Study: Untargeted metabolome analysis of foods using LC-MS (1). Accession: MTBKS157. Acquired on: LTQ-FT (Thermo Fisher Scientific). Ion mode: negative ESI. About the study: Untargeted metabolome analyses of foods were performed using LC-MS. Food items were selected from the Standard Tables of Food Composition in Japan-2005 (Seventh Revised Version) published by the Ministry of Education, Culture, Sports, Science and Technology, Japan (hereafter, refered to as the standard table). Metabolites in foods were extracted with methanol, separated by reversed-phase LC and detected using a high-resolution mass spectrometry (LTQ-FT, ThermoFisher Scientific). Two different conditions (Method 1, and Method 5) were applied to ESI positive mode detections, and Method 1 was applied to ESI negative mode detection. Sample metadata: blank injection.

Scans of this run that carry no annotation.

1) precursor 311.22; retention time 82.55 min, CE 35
m/e | Abundance
----- | -----
311.28 | 19
293.15 | 90
267.22 | 26
249.24 | 14
247.28 | 5
243.11 | 4
197.97 | 5
197.03 | 10
183.93 | 24
182.96 | 100
170.07 | 5

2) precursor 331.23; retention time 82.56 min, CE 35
m/e | Abundance
----- | -----
313.28 | 100

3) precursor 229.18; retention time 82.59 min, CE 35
m/e | Abundance
----- | -----
213.00 | 9
211.74 | 8
211.06 | 100
209.08 | 12
200.96 | 12
196.77 | 12
185.12 | 19
183.07 | 38
74.81 | 8

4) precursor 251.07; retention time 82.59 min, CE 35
m/e | Abundance
----- | -----
251.16 | 100
235.97 | 5
233.11 | 31
224.04 | 8
222.95 | 19
222.24 | 15
214.95 | 7
209.23 | 34
208.05 | 10
207.08 | 61
196.85 | 8
195.32 | 9
185.37 | 4
183.00 | 25
181.22 | 8
178.94 | 15
155.34 | 4
136.97 | 3
95.01 | 4
93.04 | 3

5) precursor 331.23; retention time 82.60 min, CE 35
m/e | Abundance
----- | -----
313.34 | 100

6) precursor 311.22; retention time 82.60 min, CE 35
m/e | Abundance
----- | -----
311.27 | 14
293.27 | 79
267.25 | 31
253.28 | 6
249.34 | 22
247.24 | 8
225.14 | 4
198.10 | 7
196.97 | 9
183.90 | 20
182.98 | 100

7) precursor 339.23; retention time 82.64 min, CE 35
m/e | Abundance
----- | -----
339.20 | 6
323.37 | 16
321.27 | 100
295.18 | 6
183.03 | 25

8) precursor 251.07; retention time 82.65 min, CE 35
m/e | Abundance
----- | -----
251.04 | 100
235.10 | 8
232.94 | 39
224.04 | 6
223.07 | 28
221.98 | 9
214.92 | 9
209.34 | 44
208.72 | 25
206.94 | 35
206.03 | 7
205.13 | 7
197.42 | 8
195.11 | 15
194.00 | 7
183.25 | 8
180.71 | 8
178.98 | 6
173.88 | 23
166.74 | 15
160.97 | 6
96.90 | 6

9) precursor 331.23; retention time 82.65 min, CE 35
m/e | Abundance
----- | -----
313.36 | 100

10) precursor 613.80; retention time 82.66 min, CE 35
m/e | Abundance
----- | -----
604.07 | 31
596.05 | 100
592.97 | 17
578.52 | 22
572.64 | 16
570.63 | 21
569.41 | 20
567.34 | 24
554.95 | 14
550.19 | 14
545.06 | 22
541.37 | 14
539.91 | 35
526.29 | 27
523.83 | 25
523.00 | 22
516.90 | 34
502.00 | 16
467.49 | 16
450.26 | 27
282.37 | 36
229.30 | 27

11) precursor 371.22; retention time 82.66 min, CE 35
m/e | Abundance
----- | -----
355.18 | 8
353.23 | 100
339.60 | 5
327.22 | 12
325.01 | 11
311.34 | 8

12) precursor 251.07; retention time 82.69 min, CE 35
m/e | Abundance
----- | -----
251.07 | 100
236.05 | 7
233.12 | 53
223.15 | 22
222.16 | 5
214.99 | 13
209.28 | 31
207.57 | 22
206.39 | 8
205.14 | 5
197.39 | 11
195.00 | 19
193.06 | 8
182.98 | 13
181.42 | 4
169.25 | 12
156.98 | 7
156.10 | 7
152.89 | 10
145.25 | 5
141.04 | 5
109.93 | 9

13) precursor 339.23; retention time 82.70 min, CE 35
m/e | Abundance
----- | -----
323.34 | 16
321.36 | 100
295.30 | 6
183.04 | 32

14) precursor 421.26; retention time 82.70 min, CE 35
m/e | Abundance
----- | -----
403.82 | 17
403.17 | 66
393.11 | 9
385.78 | 9
385.12 | 20
383.28 | 15
378.04 | 16
377.31 | 10
376.07 | 15
375.22 | 25
373.81 | 15
372.57 | 9
357.23 | 100
341.40 | 23
339.32 | 44
329.31 | 14
325.22 | 55
321.24 | 15
298.87 | 8
281.44 | 8
247.29 | 16
190.94 | 9

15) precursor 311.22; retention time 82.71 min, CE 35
m/e | Abundance
----- | -----
311.24 | 11
293.27 | 100
267.27 | 37
265.27 | 5
249.35 | 5
247.29 | 5
239.22 | 12
198.16 | 8
197.20 | 10
183.99 | 20
183.00 | 92

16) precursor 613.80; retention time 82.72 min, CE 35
m/e | Abundance
----- | -----
605.54 | 65
595.66 | 100
591.30 | 20
585.08 | 37
571.01 | 32
569.51 | 48
567.66 | 91
551.12 | 43
527.92 | 38
521.16 | 39
506.93 | 30
506.32 | 49
485.42 | 38
449.27 | 26
434.06 | 52
412.20 | 22
405.42 | 25
383.04 | 26
342.92 | 40
320.92 | 23
299.12 | 26
288.03 | 43

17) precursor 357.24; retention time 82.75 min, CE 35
m/e | Abundance
----- | -----
341.29 | 17
339.26 | 100
323.34 | 18
285.21 | 6
215.15 | 5

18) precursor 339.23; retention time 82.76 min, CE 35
m/e | Abundance
----- | -----
323.27 | 18
321.28 | 100
294.99 | 5
197.08 | 4
183.05 | 34

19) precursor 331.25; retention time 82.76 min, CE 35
m/e | Abundance
----- | -----
315.40 | 7
313.27 | 100

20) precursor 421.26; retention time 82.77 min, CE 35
m/e | Abundance
----- | -----
413.09 | 8
404.41 | 12
403.29 | 69
391.27 | 9
385.03 | 10
377.05 | 79
375.06 | 66
363.13 | 8
357.28 | 100
354.65 | 13
353.07 | 8
350.28 | 22
343.23 | 42
339.43 | 54
337.25 | 11
329.67 | 8
325.37 | 61
271.19 | 17
269.24 | 7
253.34 | 8
239.87 | 9
152.95 | 12

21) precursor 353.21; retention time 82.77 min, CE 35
m/e | Abundance
----- | -----
337.23 | 21
335.31 | 100
309.11 | 4
259.23 | 15
241.38 | 4

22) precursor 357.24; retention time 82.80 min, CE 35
m/e | Abundance
----- | -----
341.33 | 13
339.33 | 100
323.34 | 13

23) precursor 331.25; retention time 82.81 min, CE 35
m/e | Abundance
----- | -----
315.32 | 4
313.34 | 100

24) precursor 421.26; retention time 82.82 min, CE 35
m/e | Abundance
----- | -----
404.41 | 4
403.29 | 100
393.52 | 5
388.58 | 13
384.79 | 5
383.24 | 5
378.28 | 7
375.23 | 37
357.47 | 30
353.00 | 19
341.27 | 10
339.49 | 37
325.26 | 75
321.14 | 14
287.14 | 5
250.95 | 13
233.14 | 6
214.99 | 5
182.90 | 5
169.31 | 5
156.86 | 5
152.83 | 5

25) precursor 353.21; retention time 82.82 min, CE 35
m/e | Abundance
----- | -----
337.20 | 17
336.38 | 4
335.29 | 100
325.47 | 4
285.24 | 4
259.26 | 20

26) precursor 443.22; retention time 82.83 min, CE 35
m/e | Abundance
----- | -----
443.21 | 24
425.14 | 100
407.22 | 18
399.31 | 27
397.30 | 52
389.44 | 17
388.53 | 23
387.40 | 81
369.47 | 16
353.27 | 48
351.31 | 18
343.95 | 18
339.36 | 21
337.19 | 20
334.72 | 27
323.07 | 22
308.14 | 25
277.39 | 17
244.89 | 19
243.24 | 13
169.15 | 32
131.13 | 14

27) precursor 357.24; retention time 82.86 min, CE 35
m/e | Abundance
----- | -----
341.30 | 12
339.33 | 100
323.38 | 8
297.29 | 4

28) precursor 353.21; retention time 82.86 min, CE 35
m/e | Abundance
----- | -----
337.38 | 14
335.26 | 100
318.07 | 5
317.31 | 4
259.32 | 19

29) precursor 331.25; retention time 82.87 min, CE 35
m/e | Abundance
----- | -----
313.28 | 100

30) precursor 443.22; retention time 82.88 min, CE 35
m/e | Abundance
----- | -----
425.21 | 100
424.38 | 74
420.82 | 41
407.07 | 59
399.40 | 77
397.19 | 48
390.42 | 18
389.15 | 28
388.45 | 24
387.44 | 99
372.94 | 28
369.28 | 45
355.25 | 20
353.28 | 51
339.38 | 18
335.28 | 54
330.90 | 25
297.23 | 23
291.12 | 23
277.28 | 19
251.04 | 16
135.14 | 19

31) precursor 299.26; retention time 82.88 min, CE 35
m/e | Abundance
----- | -----
283.21 | 21
282.04 | 12
281.19 | 100
278.59 | 4
263.74 | 16
263.08 | 9
261.89 | 19
256.04 | 5
255.11 | 48
253.37 | 31
237.14 | 4
234.13 | 8
227.24 | 7
225.16 | 13
223.35 | 6
217.83 | 4
184.92 | 9
184.08 | 5
183.10 | 7
169.10 | 13

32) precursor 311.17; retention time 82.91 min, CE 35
m/e | Abundance
----- | -----
311.41 | 8
293.32 | 70
292.67 | 6
268.09 | 4
267.22 | 31
255.16 | 5
249.30 | 19
247.32 | 7
198.00 | 5
197.02 | 13
183.96 | 15
182.97 | 100
170.10 | 6

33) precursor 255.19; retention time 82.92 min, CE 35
m/e | Abundance
----- | -----
239.17 | 11
238.11 | 5
237.21 | 100
225.31 | 6
211.29 | 70
208.90 | 6
197.20 | 5
195.19 | 13
193.11 | 6
183.13 | 18
167.05 | 6

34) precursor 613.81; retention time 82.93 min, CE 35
m/e | Abundance
----- | -----
595.98 | 72
595.07 | 100
591.06 | 29
579.38 | 34
578.73 | 21
567.87 | 38
557.00 | 23
551.49 | 18
543.89 | 22
542.10 | 35
538.12 | 14
516.61 | 59
505.94 | 20
472.51 | 28
448.05 | 50
443.13 | 15
427.33 | 19
388.32 | 14
372.41 | 23
327.35 | 14
272.92 | 21
267.10 | 17

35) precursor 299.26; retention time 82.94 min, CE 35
m/e | Abundance
----- | -----
283.09 | 31
281.98 | 5
281.16 | 100
271.25 | 8
263.91 | 10
263.05 | 17
256.85 | 5
255.29 | 36
254.11 | 9
253.26 | 25
239.37 | 17
237.16 | 10
225.31 | 5
222.10 | 4

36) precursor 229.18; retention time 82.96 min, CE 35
m/e | Abundance
----- | -----
213.11 | 11
211.07 | 100
209.31 | 8
201.04 | 9
199.15 | 8
193.14 | 5
185.24 | 17
183.29 | 69
171.00 | 14
169.14 | 19
159.34 | 7
153.07 | 5
118.95 | 18
95.00 | 8
93.02 | 5

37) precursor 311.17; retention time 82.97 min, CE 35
m/e | Abundance
----- | -----
311.26 | 14
293.20 | 95
267.35 | 29
249.19 | 15
239.18 | 4
198.06 | 4
197.11 | 11
183.99 | 11
183.02 | 100
169.97 | 5

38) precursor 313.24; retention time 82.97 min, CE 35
m/e | Abundance
----- | -----
297.33 | 19
295.13 | 100
277.24 | 7
270.26 | 7
269.35 | 41
268.63 | 16
267.13 | 10
253.26 | 16
251.22 | 17
199.23 | 8
185.07 | 10

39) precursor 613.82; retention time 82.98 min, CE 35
m/e | Abundance
----- | -----
598.19 | 41
596.13 | 55
595.30 | 100
589.61 | 13
577.15 | 39
571.87 | 21
569.83 | 89
568.17 | 83
567.03 | 46
555.56 | 12
553.64 | 26
551.58 | 28
545.11 | 9
537.41 | 71
527.35 | 47
523.16 | 19
489.16 | 17
446.25 | 15
429.39 | 13
383.48 | 53
382.45 | 34
369.55 | 16

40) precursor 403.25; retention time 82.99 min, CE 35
m/e | Abundance
----- | -----
398.46 | 8
385.35 | 84
367.05 | 17
365.93 | 4
360.32 | 11
359.30 | 28
357.08 | 100
353.38 | 9
344.89 | 13
341.08 | 6
339.32 | 42
330.89 | 10
313.45 | 5
307.02 | 10
153.94 | 8

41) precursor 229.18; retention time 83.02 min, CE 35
m/e | Abundance
----- | -----
213.18 | 36
211.11 | 100
209.06 | 71
201.33 | 6
199.30 | 23
197.22 | 5
193.30 | 26
186.37 | 17
184.93 | 93
183.93 | 5
183.20 | 49
175.31 | 12
171.91 | 8
169.23 | 24
161.15 | 6
140.98 | 8
129.93 | 13
92.83 | 20

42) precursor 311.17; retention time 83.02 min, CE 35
m/e | Abundance
----- | -----
311.20 | 24
293.24 | 100
267.29 | 44
253.13 | 5
249.51 | 10
248.87 | 6
239.16 | 6
211.14 | 4
198.05 | 11
197.00 | 9
185.02 | 6
183.97 | 14
183.05 | 100
169.95 | 6

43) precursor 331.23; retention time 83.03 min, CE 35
m/e | Abundance
----- | -----
315.30 | 5
313.29 | 100

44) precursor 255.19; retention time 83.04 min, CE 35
m/e | Abundance
----- | -----
237.23 | 80
227.24 | 5
225.27 | 9
211.21 | 100
195.10 | 10
183.28 | 14
181.08 | 6
167.35 | 7
153.15 | 8

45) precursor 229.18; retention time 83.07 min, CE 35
m/e | Abundance
----- | -----
213.08 | 30
211.11 | 100
208.95 | 9
185.05 | 15
183.25 | 57
170.81 | 4
168.96 | 11
166.99 | 7
131.16 | 5

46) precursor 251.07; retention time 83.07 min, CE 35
m/e | Abundance
----- | -----
251.18 | 100
243.34 | 5
233.31 | 20
223.14 | 6
222.21 | 11
221.33 | 3
220.08 | 2
209.24 | 44
208.10 | 14
207.03 | 44
195.07 | 13
183.25 | 13
179.97 | 5
167.07 | 2
155.10 | 4
139.07 | 4
123.03 | 3
86.92 | 5

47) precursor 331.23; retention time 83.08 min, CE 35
m/e | Abundance
----- | -----
313.30 | 100

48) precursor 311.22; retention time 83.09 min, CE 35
m/e | Abundance
----- | -----
311.20 | 18
293.19 | 82
267.25 | 30
249.20 | 17
247.19 | 7
240.20 | 6
198.00 | 7
196.94 | 10
184.06 | 14
183.05 | 100
170.00 | 8

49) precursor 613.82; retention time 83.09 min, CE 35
m/e | Abundance
----- | -----
595.97 | 100
595.24 | 92
592.54 | 57
591.22 | 55
577.13 | 44
567.30 | 63
563.99 | 29
552.72 | 27
546.20 | 30
543.45 | 43
539.66 | 76
534.27 | 23
527.06 | 67
521.60 | 27
518.45 | 31
474.32 | 33
429.11 | 45
394.90 | 24
372.90 | 39
351.08 | 37
283.11 | 27
266.04 | 33

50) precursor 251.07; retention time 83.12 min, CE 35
m/e | Abundance
----- | -----
251.10 | 100
235.11 | 9
233.22 | 9
223.17 | 10
222.27 | 8
219.23 | 6
209.28 | 14
208.19 | 6
207.16 | 29
206.14 | 4
195.19 | 16
194.26 | 3
191.15 | 3
183.14 | 6
169.21 | 9
152.96 | 6
141.07 | 4
124.94 | 3
124.14 | 3
99.38 | 3
85.11 | 3
82.19 | 3

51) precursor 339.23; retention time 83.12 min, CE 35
m/e | Abundance
----- | -----
323.30 | 16
321.26 | 100
182.98 | 27

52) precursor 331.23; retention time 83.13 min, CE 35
m/e | Abundance
----- | -----
313.34 | 100

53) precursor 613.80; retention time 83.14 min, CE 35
m/e | Abundance
----- | -----
596.12 | 42
594.99 | 28
590.82 | 12
577.77 | 16
570.33 | 11
568.54 | 100
553.41 | 11
549.89 | 8
545.38 | 10
542.03 | 17
539.54 | 18
537.37 | 10
525.36 | 8
513.02 | 10
481.19 | 12
478.21 | 12
456.87 | 46
448.25 | 9
392.40 | 7
369.10 | 13
323.30 | 9
245.80 | 18

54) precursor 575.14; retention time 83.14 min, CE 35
m/e | Abundance
----- | -----
557.48 | 66
556.11 | 60
552.08 | 13
539.14 | 15
538.41 | 38
532.66 | 24
531.23 | 100
530.10 | 13
528.70 | 70
517.29 | 13
511.45 | 21
507.13 | 23
490.29 | 14
479.38 | 16
457.34 | 13
455.09 | 39
447.02 | 16
414.31 | 17
312.05 | 20
306.91 | 25
304.01 | 33
275.11 | 17

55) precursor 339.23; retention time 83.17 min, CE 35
m/e | Abundance
----- | -----
323.26 | 13
321.32 | 100
295.17 | 5
183.01 | 15

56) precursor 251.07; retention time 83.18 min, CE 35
m/e | Abundance
----- | -----
251.05 | 100
249.22 | 4
241.62 | 4
233.02 | 17
232.04 | 4
224.27 | 12
223.23 | 8
222.41 | 6
214.90 | 15
209.24 | 43
207.13 | 33
198.07 | 2
197.19 | 5
195.29 | 27
192.93 | 10
189.06 | 3
185.16 | 7
183.20 | 12
165.08 | 8
148.97 | 3
124.91 | 3
80.97 | 3

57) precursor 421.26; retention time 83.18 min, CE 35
m/e | Abundance
----- | -----
403.20 | 74
401.16 | 9
394.97 | 4
385.55 | 11
382.85 | 6
377.10 | 12
374.96 | 28
361.29 | 7
357.35 | 100
355.31 | 12
354.02 | 14
341.29 | 10
339.40 | 48
330.88 | 5
325.45 | 67
303.06 | 5
299.02 | 8
240.95 | 6
215.12 | 4
150.98 | 15

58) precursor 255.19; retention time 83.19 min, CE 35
m/e | Abundance
----- | -----
237.23 | 98
217.01 | 4
211.13 | 100
209.10 | 5
183.17 | 12
167.22 | 4
157.12 | 6
97.04 | 4

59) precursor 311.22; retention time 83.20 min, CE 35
m/e | Abundance
----- | -----
311.38 | 21
293.24 | 100
283.48 | 9
267.24 | 33
249.44 | 13
248.82 | 5
247.34 | 6
225.15 | 5
198.10 | 10
197.09 | 13
185.04 | 5
184.05 | 25
182.96 | 96

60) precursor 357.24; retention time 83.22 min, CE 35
m/e | Abundance
----- | -----
341.37 | 12
339.28 | 100
323.32 | 12

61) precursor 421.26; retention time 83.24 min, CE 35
m/e | Abundance
----- | -----
403.90 | 5
403.20 | 100
385.50 | 20
378.89 | 6
377.24 | 23
374.99 | 33
374.07 | 6
357.39 | 68
342.72 | 8
341.26 | 8
339.46 | 5
331.21 | 4
325.38 | 32
300.21 | 7
293.32 | 5
273.30 | 6
267.22 | 8
263.26 | 5
257.49 | 6
240.01 | 7
220.96 | 7
152.99 | 19

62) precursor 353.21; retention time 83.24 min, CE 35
m/e | Abundance
----- | -----
337.23 | 23
336.17 | 5
335.23 | 100
307.13 | 7
259.31 | 9

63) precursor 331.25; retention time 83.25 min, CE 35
m/e | Abundance
----- | -----
313.27 | 100
